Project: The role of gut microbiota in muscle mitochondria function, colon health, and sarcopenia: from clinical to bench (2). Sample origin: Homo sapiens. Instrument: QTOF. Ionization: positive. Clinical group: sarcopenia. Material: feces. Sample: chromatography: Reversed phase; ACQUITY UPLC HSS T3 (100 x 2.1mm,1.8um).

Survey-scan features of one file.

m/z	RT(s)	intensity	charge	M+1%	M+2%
339.0	536	2.6e2	-	-	-
349.3	539	4.8e2	-	-	-
335.2	539	4.7e2	-	-	-
426.4	539	4.4e2	-	-	-
280.2	540	3.1e2	-	-	-
320.2	540	4.2e2	-	-	-
407.3	541	6.1e2	-	-	-
438.3	541	6.2e2	-	-	-
349.3	542	4.9e2	-	-	-
459.3	542	3.7e2	-	-	-
441.3	542	3.5e2	-	-	-
279.2	543	1.3e3	-	-	-
452.3	543	5.3e2	-	-	-
293.2	544	3.8e2	-	-	-
229.1	544	4.6e2	-	-	-
457.3	544	4.6e2	-	-	-
570.9	544	2.8e2	-	-	-
349.3	545	2.8e2	-	-	-
429.3	546	4.4e2	-	-	-
89.1	546	3.5e2	-	-	-
526.4	547	2.6e2	-	-	-
510.4	548	2.8e2	-	-	-
312.3	549	3.1e2	-	-	-
317.2	551	3.7e2	-	-	-
415.3	552	7.7e2	-	-	-
105.0	553	1.1e3	-	-	-
159.0	553	3.3e2	-	-	-
358.4	553	1.1e3	-	-	-
205.1	554	9.0e2	-	-	-
461.4	555	7.1e2	-	-	-
349.3	555	3.8e2	-	-	-
165.1	555	4.8e2	-	-	-
517.3	556	4.7e2	-	-	-
499.4	556	6.7e2	-	-	-
359.3	556	5.0e2	-	-	-
444.4	557	8.2e2	-	-	-
351.2	557	3.3e2	-	-	-
95.1	557	2.9e2	-	-	-
595.3	557	3.8e2	-	-	-
330.3	558	4.4e2	-	-	-
485.3	558	3.3e2	-	-	-
441.4	558	3.1e2	-	-	-
441.3	558	2.8e2	-	-	-
298.2	558	2.3e2	-	-	-
163.1	558	6.1e2	-	-	-
445.3	558	3.4e2	-	-	-
89.1	558	3.1e2	-	-	-
143.0	560	4.3e2	-	-	-
159.0	560	3.4e2	-	-	-
295.2	561	1.1e3	-	-	-
317.2	561	6.8e2	-	-	-
277.2	561	4.7e2	-	-	-
453.3	561	4.6e2	-	-	-
427.3	561	4.6e2	-	-	-
532.3	561	6.1e2	-	-	-
395.3	561	3.1e2	-	-	-
405.3	562	4.0e2	-	-	-
482.4	563	2.6e2	-	-	-
497.3	563	4.2e2	-	-	-
263.0	563	3.4e2	-	-	-
618.4	564	1.3e3	-	-	-
105.0	564	1.2e3	-	-	-
452.3	564	2.7e2	-	-	-
347.2	567	3.3e2	-	-	-
325.2	567	3.9e2	-	-	-
358.4	567	2.3e2	-	-	-
351.2	568	3.0e2	-	-	-
223.2	568	8.5e2	-	-	-
570.9	568	2.9e2	-	-	-
349.3	569	4.0e2	-	-	-
570.5	569	2.6e2	-	-	-
89.1	569	2.9e2	-	-	-
425.3	570	3.9e2	-	-	-
502.4	570	3.4e2	-	-	-
349.3	571	5.4e2	-	-	-
482.4	571	3.3e2	-	-	-
207.2	571	3.1e2	-	-	-
526.4	571	2.9e2	-	-	-
501.4	572	1.0e3	-	-	-
279.2	572	8.6e2	-	-	-
411.3	573	7.2e2	-	-	-
149.0	574	1.1e3	-	-	-
301.1	574	1.0e3	-	-	-
108.0	574	7.7e2	-	-	-
349.3	575	6.3e2	-	-	-
457.3	575	3.6e2	-	-	-
349.3	576	5.9e2	-	-	-
487.4	577	6.9e2	-	-	-
499.4	577	6.6e2	-	-	-
395.3	577	4.3e2	-	-	-
207.2	578	3.3e2	-	-	-
81.0	579	5.4e2	-	-	-
89.1	580	2.4e2	-	-	-
618.4	581	4.0e2	-	-	-
333.2	581	3.9e2	-	-	-
481.3	581	2.4e2	-	-	-
461.4	582	3.1e2	-	-	-
459.3	582	3.4e2	-	-	-
441.3	583	6.5e2	-	-	-
371.3	583	6.5e2	-	-	-
